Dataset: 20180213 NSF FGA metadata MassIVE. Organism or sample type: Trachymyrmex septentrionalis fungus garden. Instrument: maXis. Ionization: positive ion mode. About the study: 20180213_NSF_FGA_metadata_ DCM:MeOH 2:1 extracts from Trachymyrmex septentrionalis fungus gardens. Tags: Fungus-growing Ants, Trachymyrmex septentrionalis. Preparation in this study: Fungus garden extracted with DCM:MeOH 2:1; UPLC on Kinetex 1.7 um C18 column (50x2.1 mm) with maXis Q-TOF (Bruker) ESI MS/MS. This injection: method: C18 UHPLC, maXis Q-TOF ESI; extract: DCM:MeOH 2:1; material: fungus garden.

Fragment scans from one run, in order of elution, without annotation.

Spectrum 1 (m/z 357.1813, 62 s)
357.1831 100
255.1085 13
355.1613 11
226.2138 10
259.9641 9
289.0893 8
247.1070 8
321.1652 8
115.0529 7
236.0931 7
262.1100 6
244.1051 6
212.1019 6
262.9860 5
165.0672 5
207.0436 5
239.1270 5
237.1032 5
293.1327 5
291.0846 5
252.1042 4
297.1686 4
329.2215 4
344.0121 4
250.0824 4
219.0354 4
240.0581 3
177.9805 3

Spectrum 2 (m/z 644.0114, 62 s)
644.0110 100
602.0180 26
348.9269 22
582.9456 18
311.0494 16
457.0666 15
374.0403 13
605.8901 13
308.9872 13
622.0356 12
469.9276 12
477.9429 12
241.1088 12
316.9978 11
433.5281 11
621.9450 11
538.7882 11
401.0566 11
352.0010 10
638.0002 9
363.1788 6
436.1436 6
459.7869 5

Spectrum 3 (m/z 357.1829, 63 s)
357.1837 100
355.1754 13
175.1161 9
327.1692 9
294.3543 8
106.0657 8
206.0555 8
207.1040 8
236.1132 8
312.1138 8
295.1198 8
309.1512 7
255.1165 7
298.1268 7
213.1065 6
279.1423 6
249.0792 6
291.1342 5
135.0871 5
289.0383 5
239.1335 5
208.0738 5
246.0655 5
200.9613 4
331.2176 4
258.0908 3
355.1304 3

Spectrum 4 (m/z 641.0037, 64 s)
602.0203 100
603.0109 32
425.9213 21
582.0010 17
291.9456 16
337.0149 16
622.0444 16
237.0784 16
365.1183 16
546.9673 16
376.1157 15
321.0037 15
554.8877 15
398.9727 14
564.0864 13
311.0430 11
604.0173 11
366.9130 11
619.9620 11
407.0410 11
577.1423 10
600.3622 10
576.4988 10
601.9138 9
554.4584 6

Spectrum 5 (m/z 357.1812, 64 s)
357.1822 100
256.1192 22
355.1718 16
112.0711 14
239.1091 13
214.1096 12
197.1052 12
230.0846 10
273.0730 10
331.2128 10
248.1007 8
289.1359 8
222.0959 8
255.1193 8
314.2296 8
180.1187 8
239.1533 7
280.0467 7
294.0315 7
270.0946 6
213.0392 4
293.1115 3

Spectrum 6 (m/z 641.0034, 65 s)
602.0449 100
603.0240 59
393.9425 32
525.9957 29
500.9504 28
382.1035 27
415.1393 25
516.6843 24
270.9886 22
362.8939 20
541.9988 20
619.9819 19
438.8992 17
456.0197 16
622.0604 16
637.9847 14
509.9755 13
535.0344 12
456.7838 11

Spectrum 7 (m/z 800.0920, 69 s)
644.0120 100
179.0710 26
235.0967 11
241.1111 10
303.0541 10
183.0987 9
645.0017 9
551.9572 8
644.0924 7
715.9432 7
481.9268 6
461.0724 6
600.1711 5
695.9674 5
445.2819 5
603.0308 5
290.9483 5
562.9918 5
634.6954 5
353.0250 5
578.7219 5
602.0045 5
645.0375 5
646.0279 5
771.9791 5
445.7827 4
592.8894 4
716.8970 4

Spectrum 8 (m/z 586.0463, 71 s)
558.0058 100
475.9951 27
224.9720 20
352.0254 16
219.0423 16
326.1042 15
413.9722 15
285.1006 15
455.8888 14
377.0200 14
270.9799 13
381.0536 12
313.1190 12
496.1221 12
371.1776 12
394.0767 11
281.0652 11
539.9454 11
285.9426 10
559.0036 10
539.0109 9
455.9798 9
557.4596 9
223.0816 6
558.8738 5

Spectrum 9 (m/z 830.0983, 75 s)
209.0786 100
644.0142 67
643.9640 17
645.0192 16
209.1170 11
747.0883 10
256.9481 9
343.1525 9
774.9873 9
339.0221 8
330.8432 7
527.8868 7
172.8825 7
571.0074 7
688.9078 7
211.1336 7
413.0615 7
422.9981 7
179.0729 7
716.2578 6
827.2811 6
539.8665 5
622.0350 5
499.0904 5
673.8303 5
235.0620 5
481.1639 5
475.9903 5

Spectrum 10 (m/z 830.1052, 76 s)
209.0782 100
644.0090 92
643.9217 15
645.0125 15
513.8149 14
571.0901 13
644.1221 12
239.0862 12
440.8405 12
678.9801 12
185.0511 12
373.1625 12
505.8128 12
692.8190 11
601.9880 11
211.0930 11
549.4991 10
270.1057 10
645.0522 10
610.2733 9
735.0056 9
523.7445 9
435.0619 8
288.0868 8
605.8002 8
613.9044 8
774.1627 8
489.0436 7

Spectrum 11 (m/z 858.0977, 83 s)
237.0730 100
644.0007 22
239.0909 17
567.5540 14
700.8805 11
238.0728 10
623.0359 10
526.1672 10
503.0408 10
736.9620 9
235.0488 9
288.9932 9
580.0906 8
528.7745 8
746.9741 8
508.9979 7
140.0676 7
237.0466 7
355.0653 7
387.1010 7
424.1427 6
197.2496 6
645.0237 6
657.1417 6
809.0466 6
602.0045 6
691.1394 5
719.8886 5

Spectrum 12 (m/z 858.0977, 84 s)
237.0772 100
239.0979 16
512.5517 13
595.3359 11
648.9861 11
644.0085 11
713.9706 11
316.0384 10
532.1414 10
405.0327 10
811.0269 10
499.9572 8
477.0628 8
602.0220 8
671.0269 8
466.1089 8
218.9894 8
221.0838 7
837.0307 7
135.0369 7
235.0870 7
238.1101 7
643.2019 7
240.0861 7
255.0845 7
581.0997 7
220.1222 6
713.9241 6

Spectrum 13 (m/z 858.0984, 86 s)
237.0730 100
238.0757 22
644.0045 21
645.0097 7
241.0181 6
534.0395 6
377.0776 5
644.0616 5
239.0927 5
825.3434 5
428.9754 5
622.0204 5
237.1401 5
598.1876 4
455.1575 4

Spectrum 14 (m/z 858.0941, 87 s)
237.0740 100
644.0128 16
238.0781 12

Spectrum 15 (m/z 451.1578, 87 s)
237.0733 100
238.0785 24
246.0506 14
389.1307 13
239.0739 13
217.0069 12
255.1048 11
280.9973 10
235.0190 9
249.8647 8
179.0722 8
231.0633 7
285.0840 7
387.9756 5

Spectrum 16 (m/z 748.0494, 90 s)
705.9822 100
437.5360 33
622.0329 33
438.5386 27
237.0803 20
289.0658 18
706.9813 18
606.0722 17
580.9838 16
438.0106 15
415.1256 15
446.8832 15
223.0244 15
259.0519 14
335.0838 14
456.0551 13
561.1938 13
496.9946 13
626.6234 13
647.2877 13
707.0303 13
707.9947 12
372.8210 11
533.1226 11
546.9847 11
417.0498 11
641.2401 11
602.0651 10

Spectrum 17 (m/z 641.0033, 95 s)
602.0449 100
445.0521 18
496.0128 18
279.1041 17
408.0817 16
366.9605 16
215.0159 14
302.0191 14
429.0858 14
638.8951 13
414.1482 12
581.8268 12
396.9549 11
601.8293 11
337.1041 11
466.9679 10
637.9338 10
484.9984 9
339.1147 9
431.0726 8
603.0148 7
450.0523 6
397.0588 6
603.3997 6
379.0057 5

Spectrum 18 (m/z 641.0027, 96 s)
602.0226 100
603.0207 73
372.7430 59
622.0330 57
575.9914 53
582.0360 47
602.1039 43
534.2053 40
390.0752 37
538.8936 34
411.0152 33
619.9606 32
597.2806 30
611.0223 30
426.9610 29
605.2498 26
409.8968 25
540.0130 24
617.9791 21

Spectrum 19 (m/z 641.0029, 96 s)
602.0181 100
603.0349 53
617.9786 49
315.0746 47
237.0658 38
369.0765 36
299.0861 34
582.0524 30
218.8586 29
393.9059 25
603.0770 22
524.0576 22
269.0260 21
351.9361 21
445.0739 21
582.0147 21
212.0664 19
604.0220 19
385.9675 17
500.2067 17
520.0162 17
516.1489 15
641.0094 15
321.0063 14
556.9971 13
544.5209 11

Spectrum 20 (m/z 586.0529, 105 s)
558.0176 100
586.0455 24
413.9789 21
331.9535 14
212.9113 14
228.0014 13
340.0957 12
351.1109 11
476.0026 11
479.8489 10
349.9851 9
404.0252 9
497.0233 9
559.0180 9
437.0894 9
455.9823 8
411.1734 8
256.1137 8
358.7963 8
391.9736 8
473.0369 5
411.9662 5

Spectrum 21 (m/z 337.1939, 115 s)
337.1905 100
239.0012 13
146.0620 12
193.0800 12
177.1441 11
238.1245 11
256.2634 11
200.1169 10
187.1461 10
159.0644 9
243.8715 9
211.1242 8
273.1194 7
126.0160 7
333.0499 6
284.0788 6

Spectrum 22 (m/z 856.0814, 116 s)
644.0077 100
235.0592 25
622.0344 19
288.9234 18
214.9185 17
223.1052 16
510.9633 16
439.3964 15
645.0378 15
233.0837 15
578.6490 14
452.8250 13
548.1525 12
364.9297 12
579.9392 12
643.9465 12
585.8525 11
617.1597 11
641.1059 11
794.0743 11
842.7109 11
236.9266 10
591.1046 10
417.0285 9
524.0748 9
786.9703 9
555.1378 8
471.0749 8

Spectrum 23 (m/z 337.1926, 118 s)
337.1905 100
114.9098 16
126.9707 14
208.0932 13
118.9247 12
211.0992 12
125.0647 12
129.0671 11
293.0985 11
256.2550 11
251.0188 11
97.0669 10
260.8323 10
232.0905 9
292.2260 9
120.0416 8
184.0811 8
185.0207 8
134.0909 8
196.0766 8
283.1835 8
140.0675 7
331.8496 7
263.1249 7

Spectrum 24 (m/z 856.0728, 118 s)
643.9991 100
644.0491 61
646.0043 24
235.0616 21
214.9239 20
223.0900 17
336.8842 17
211.0546 17
280.0521 16
390.9127 16
215.9673 16
420.0817 16
270.9743 15
585.0471 12
481.9795 12
543.5500 11
445.9466 11
611.0732 11
602.0307 11
668.0068 11
205.9397 10
731.9933 10
677.9905 10
587.9537 10
622.0060 10
322.2857 9
366.0568 9
616.9841 9

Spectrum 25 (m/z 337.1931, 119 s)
337.1903 100
146.0606 19
100.0799 15
256.2770 13
261.1111 12
148.0749 11
248.1044 11
224.1290 11
275.0439 11
262.1119 10
222.0022 10
178.0494 9
272.8808 9
239.1561 9
335.1740 9
256.2629 9
202.2568 9
296.0561 8
234.1232 8
257.2726 7
235.1052 7
183.0443 7
238.1226 6
165.9579 6
313.1959 5

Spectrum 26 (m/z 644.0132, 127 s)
644.0059 100
602.0256 67
412.1864 24
272.9019 24
582.0119 24
448.9583 23
172.0030 19
138.9881 18
339.8017 16
327.9667 15
481.2437 14
280.9563 14
503.1606 14
182.9648 13
374.9752 13
623.0008 13
396.3407 12
562.0354 12
582.1174 12
369.1244 11
518.0355 11
640.0242 11
520.0071 10
562.7969 10
287.9498 10
637.9694 9
473.1007 8
620.9669 8

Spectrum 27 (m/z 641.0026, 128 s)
602.0253 100
603.0313 59
602.0713 48
603.2091 46
340.0760 43
490.0302 39
386.8990 36
641.0009 35
331.9733 35
558.9828 35
330.8589 32
501.1559 31
326.0820 30
541.0241 29
341.2485 28
538.0212 27
581.1226 27
424.1455 26
601.8884 26
439.1124 26
507.8948 25
311.9438 24
549.7070 24
314.9987 22
331.0021 22
622.0345 22
394.9728 19
602.1842 18

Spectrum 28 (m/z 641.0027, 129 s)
602.0275 100
641.0068 14
601.9321 13
603.0635 13
518.0012 12
277.0656 12
455.9989 11
582.0164 9
345.1333 9
520.0049 8
621.9669 7
592.1973 7
421.0687 7
481.1408 7
314.9244 7
398.8988 7
373.1163 7
411.0973 7
544.1350 6
393.9592 6
541.0347 6
312.9333 6
564.8967 6
527.0707 5
372.9266 5
619.8943 5
540.0074 5
556.8082 5

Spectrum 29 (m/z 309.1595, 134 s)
309.1640 100
210.0907 72
236.1095 49
196.0782 26
159.0833 21
263.1251 18
195.0624 17
262.1192 17
197.0789 16
248.1015 16
186.0921 15
292.1399 14
254.1234 14
119.9443 13
141.0655 13
148.0840 13
282.1872 13
165.0987 13
220.1121 13
237.0235 12
242.1411 12
246.1288 12
174.0866 11
222.0887 11
274.1178 11
290.8900 10
198.0956 10
249.1297 10

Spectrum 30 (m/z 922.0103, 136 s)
922.0132 100
731.9167 20
559.4932 16
622.0245 16
222.0317 14
267.1305 13
263.9670 12
646.0912 12
238.8954 11
272.0054 11
323.1611 11
301.1868 11
395.1285 11
901.2476 11
861.0389 10
477.9903 10
601.0417 10
798.0880 10
684.1311 9
846.8130 9
641.0303 9
775.1565 9
715.1099 8
856.0721 8
471.0645 7
836.8340 7
796.0317 7
917.0446 7

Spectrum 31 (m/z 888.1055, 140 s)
267.0816 100
268.0812 11
235.0574 11
629.0771 9
370.9525 8
625.5335 7
386.9554 7
617.0803 7
284.0277 7
269.0859 6
390.0138 5
278.0943 5
605.1668 5
502.7162 5
285.0733 5
482.9448 5
255.1149 4
552.0486 4
588.8430 4
369.9427 4
391.1179 4
736.0468 4

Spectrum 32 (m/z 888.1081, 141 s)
267.0877 100
235.0604 17
268.0881 13
236.0630 9
269.1029 9
524.0287 7
226.1141 7
625.1119 7
508.9582 7
511.9493 6
341.0226 6
496.7351 6
269.0641 5
858.0291 5
397.1936 5
550.9767 5
500.9519 5
423.2378 5
622.0167 5
570.9525 4
650.4283 4
725.0318 4
513.9698 4
245.0392 4
421.0164 4
580.0312 4
584.1635 4
663.5553 4

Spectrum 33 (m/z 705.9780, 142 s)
705.9850 100
602.0300 29
541.0095 19
582.0397 18
644.0263 16
358.9510 16
372.8744 15
549.1647 15
232.9302 15
379.0530 13
292.9863 13
612.2053 13
622.0062 12
433.0169 12
559.9716 12
591.0549 11
662.1696 10
376.2566 10
413.9806 10
331.9908 10
512.2203 9
571.0754 9
370.0391 8
518.0068 8
322.9658 8
380.1113 8
665.9865 8
686.1633 8

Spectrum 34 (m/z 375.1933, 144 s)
313.1533 100
314.1492 20
375.1877 18
344.1685 17
345.1730 12
324.1559 9
315.1558 7
248.1051 7
373.2046 7
136.0864 6
188.0772 6
121.0829 6
245.1301 6
259.0844 6
147.0639 6
263.1147 5
115.1118 5
279.1227 5
241.0999 5
171.0893 5
313.3612 5
109.0671 5
131.0027 5
239.0573 5
172.0821 5
246.1069 5
232.0785 4
314.1159 4

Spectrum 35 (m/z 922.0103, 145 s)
921.9997 100
261.0904 19
410.8292 17
96.9218 17
467.5255 17
297.2051 17
540.0082 16
918.0909 15
610.5948 14
486.9019 14
622.0344 14
910.7923 14
287.0468 13
489.1757 13
695.9347 13
601.0169 12
304.0627 12
643.0159 12
175.0552 12
257.0965 12
301.0589 12
388.0339 12
391.1636 12
434.4556 11
562.2487 11
667.8734 11
341.1048 10
495.1228 10

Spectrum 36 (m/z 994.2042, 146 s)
373.1763 100
374.1860 43
548.1026 23
280.1228 20
622.0312 19
327.1417 16
790.2148 15
588.1265 15
746.0309 15
256.8302 14
415.9985 13
169.0506 13
609.2461 13
293.1036 13
643.9631 13
874.8420 12
397.0919 12
495.1412 12
241.1013 11
710.0861 11
660.0081 11
949.0059 10
442.0084 10
709.2368 10
975.0969 10
371.0911 9
711.8740 9
636.0791 8

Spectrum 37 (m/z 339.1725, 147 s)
339.1732 100
210.0897 31
236.1119 23
279.1456 21
279.1280 16
234.1145 16
118.0810 15
252.0910 13
161.1210 13
237.1129 12
274.1227 12
198.0959 12
148.1085 12
229.0781 12
120.0418 11
197.0876 11
173.1169 11
247.0942 11
159.0662 11
163.1017 10
140.0678 10
250.1062 9
252.1291 9
293.1459 9
154.9644 9
166.0027 9
225.0406 8
222.0935 8

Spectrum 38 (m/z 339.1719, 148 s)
339.1737 100
210.0945 38
279.1256 31
251.1275 26
108.0834 20
236.1076 20
261.1163 17
248.1121 17
322.1672 17
211.1013 14
337.1891 14
235.1033 14
129.0732 13
274.1263 13
109.0621 12
145.0523 12
134.0689 12
199.0749 11
160.0868 11
162.1310 10
323.1771 10
116.0607 10
135.0846 10
208.0778 9
152.0797 9
253.1205 9
132.0464 8
119.0313 8

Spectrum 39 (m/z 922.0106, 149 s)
922.0186 100
677.7811 16
759.0367 12
512.0789 12
615.1929 12
422.1950 11
411.0257 11
705.1676 10
727.0214 10
179.1023 9
844.2052 9
498.1329 9
491.9634 8
625.1413 8
852.1547 8
386.1761 8
237.0714 7
804.0626 7
451.0814 7
547.1049 7
418.8538 7
383.1641 7
780.5790 6
601.1019 6
740.0640 5
707.2601 5
554.1644 4
389.0280 3

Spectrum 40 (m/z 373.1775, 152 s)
342.1572 100
313.1536 37
263.1139 30
325.1567 25
208.0733 23
280.9774 22
264.1209 21
197.0671 21
311.1361 18
373.1756 17
344.1571 15
234.0961 15
281.1267 15
343.1180 14
251.1205 14
211.0929 13
248.1005 13
246.1747 12
292.1162 12
182.9931 12
121.0633 12
325.1220 12
266.0865 12
249.0446 11
218.0957 11
224.1211 11
305.8578 11
163.0420 10

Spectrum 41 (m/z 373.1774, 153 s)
342.1593 100
263.1228 50
313.1567 37
311.1351 25
223.0928 24
248.1075 24
343.1601 24
282.1334 24
325.1519 22
259.0952 21
371.1618 20
208.0832 20
344.1595 19
281.1311 17
255.0990 17
246.0913 16
122.0950 16
327.1594 16
198.0917 15
139.0350 14
279.9911 14
251.1929 14
132.0457 13
195.0717 13
179.0778 13
183.0680 13
276.1069 13
109.0677 12

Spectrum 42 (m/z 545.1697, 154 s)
301.0729 100
267.0857 24
226.0259 19
267.1268 18
302.0811 15
148.9821 11
265.0402 9
268.0976 9
319.0370 8
330.2295 8
340.1463 8
269.1352 8
273.1150 8
235.0661 7
171.0821 7
402.2047 7
265.1029 7
494.5351 7
264.1205 6
303.0749 6
411.9816 6
167.1355 6
252.0886 6
313.1670 6
457.1458 6
333.1659 6
382.0816 6
486.0978 5

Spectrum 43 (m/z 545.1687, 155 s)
301.0758 100
267.0824 35
302.0711 30
235.0573 18
303.0659 14
268.1168 11
205.0159 9
222.0824 9
273.0269 9
176.1418 8
226.0247 8
239.0341 8
267.1184 8
282.1364 8
480.1609 8
411.9710 7
347.0929 7
329.1746 7
430.2103 7
197.0508 7
285.0967 6
206.0814 6
266.1038 6
493.9820 6
420.1168 5
300.3661 5
465.0119 5
209.0327 4

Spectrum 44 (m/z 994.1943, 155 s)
373.1771 100
371.1605 34
342.1650 19
340.1473 15
325.1560 12
374.1856 12
383.1347 11
343.1562 11
279.0905 10
219.1025 10
243.0390 10
369.1440 10
358.0095 10
251.1431 10
447.0275 9
339.1471 9
320.0229 9
487.1178 9
612.9164 9
372.0638 8
427.1246 8
327.0775 8
281.1249 8
248.9606 8
285.1665 8
301.0712 7
714.7240 7
530.2372 7

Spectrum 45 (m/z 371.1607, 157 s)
340.1456 100
311.1418 23
224.0891 19
147.0829 18
369.1929 18
341.1415 17
159.9976 14
249.1305 14
325.1272 14
132.0475 14
205.0121 13
277.1336 13
341.1091 12
136.9902 12
309.1348 12
195.0671 12
295.1479 11
298.1445 11
240.1259 11
259.1001 11
178.0851 11
139.0610 11
312.1202 11
185.0955 10
159.1028 10
255.0642 10
194.0474 10
278.1027 10

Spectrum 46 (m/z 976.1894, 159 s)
355.1642 100
356.1680 35
324.1511 13
278.1418 11
325.1539 10
667.2635 8
509.0809 7
431.4781 7
566.2047 6
345.1082 6
649.0140 6
323.1084 6
683.1832 6
357.1626 6
467.1030 6
291.0744 6
501.5652 5
292.1039 5
332.0067 5
272.9827 5
950.1487 5
268.0001 5
459.0302 4
292.9537 4
649.5981 4
640.1183 4
268.1111 4
680.4431 4

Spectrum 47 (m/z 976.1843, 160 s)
355.1668 100
278.1432 17
324.1450 12
213.0575 6
356.1701 6
356.1287 5
206.0989 5
395.1577 5
572.1964 5
622.0373 5
381.1802 5
279.1541 4
267.0864 4
279.1245 4
470.9212 4
612.9887 4
742.2221 4
232.0705 4
457.1689 4
559.6227 4
615.9965 4
252.1185 4
355.3051 4

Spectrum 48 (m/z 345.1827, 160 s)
345.1828 100
162.0543 45
327.1685 22
312.1497 22
188.0693 18
119.0882 11
313.0530 11
123.0782 10
234.0849 10
301.9149 9
243.0813 9
170.0237 9
267.1220 9
237.1135 9
192.1046 8
207.0614 8
159.1194 8
201.0943 8
217.0431 8
137.0606 7
228.0719 7
301.1528 7
214.0958 7
176.1115 7
250.1230 7
293.1426 7
149.0621 7
174.0709 7

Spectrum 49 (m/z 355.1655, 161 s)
278.1444 100
249.1139 63
324.1505 51
260.1064 43
355.1643 39
196.0739 34
325.1445 27
235.0991 26
199.0953 24
107.0730 24
220.0774 22
250.0831 22
246.1013 22
219.1008 22
277.1323 22
234.0980 20
281.1350 20
261.1169 20
339.1349 20
206.0941 19
293.1258 19
221.0915 17
248.1089 17
195.0661 17
172.0256 17
177.0381 17
275.1069 17
185.0624 16

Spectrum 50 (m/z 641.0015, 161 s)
602.0327 100
541.9937 33
357.1945 20
582.0376 19
638.2390 16
214.1203 16
622.0278 16
603.0386 15
641.0038 14
355.1779 14
593.1161 14
413.2790 14
372.1523 13
404.1986 13
329.1066 12
538.0217 11
221.0885 11
621.9773 11
623.1589 11
603.1397 10
291.1654 10
563.0252 10
550.0337 10
576.9611 8
540.0164 7
258.0089 6
301.6718 5

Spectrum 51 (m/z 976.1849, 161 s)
355.1620 100
356.1707 31
324.1411 27
597.1073 10
356.1346 10
637.2818 9
357.1837 8
457.1775 7
369.0815 6
224.9058 6
355.0604 6
278.1404 6
354.4380 6
706.0217 6
316.1023 6
307.1195 6
324.0624 6
721.1749 6
776.0775 5
702.2619 5
721.1124 5
733.2208 5
915.2287 5
402.2371 5
615.1351 5
622.0217 5
622.1705 5
483.0501 4
